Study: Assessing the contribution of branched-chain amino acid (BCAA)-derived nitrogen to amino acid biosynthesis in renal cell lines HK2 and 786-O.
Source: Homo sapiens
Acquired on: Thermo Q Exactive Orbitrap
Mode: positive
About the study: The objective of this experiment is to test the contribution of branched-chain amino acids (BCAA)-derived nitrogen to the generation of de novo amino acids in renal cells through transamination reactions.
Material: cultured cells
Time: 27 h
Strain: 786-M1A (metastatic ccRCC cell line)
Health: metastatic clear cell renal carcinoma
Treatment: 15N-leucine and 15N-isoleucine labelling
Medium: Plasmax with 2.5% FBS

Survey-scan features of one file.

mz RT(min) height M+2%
103.038 6.76 1.0e5 -
230.045 6.76 9.7e4 -
610.052 6.76 9.3e4 -
151.111 6.76 8.9e4 -
109.064 6.76 8.8e4 -
155.046 6.76 8.5e4 -
162.131 6.78 6.1e5 -
212.103 6.78 1.8e5 -
506.007 6.78 1.5e5 -
304.299 6.78 1.3e5 -
150.037 6.78 8.8e4 -
453.004 6.78 8.6e4 -
350.325 6.80 2.0e5 -
313.982 6.80 1.5e5 -
229.154 6.80 1.3e5 -
612.180 6.80 1.2e5 -
556.440 6.80 1.1e5 -
396.007 6.80 9.3e4 -
139.017 6.80 8.9e4 -
290.001 6.80 8.9e4 -
199.179 6.80 8.4e4 -
108.080 6.82 1.6e5 -
611.182 6.82 1.1e5 -
235.153 6.82 1.1e5 -
600.465 6.82 9.3e4 -
498.055 6.85 1.5e5 -
287.043 6.87 7.5e5 -
662.058 6.87 6.4e5 -
302.069 6.87 2.0e5 -
232.042 6.87 1.5e5 -
163.123 6.87 1.4e5 -
139.015 6.87 1.3e5 -
138.066 6.87 1.3e5 -
157.024 6.87 1.2e5 -
212.127 6.87 1.1e5 -
128.070 6.87 1.0e5 -
79.451 6.89 2.6e5 -
604.062 6.89 2.5e5 -
103.038 6.89 2.1e5 -
552.558 6.89 1.7e5 -
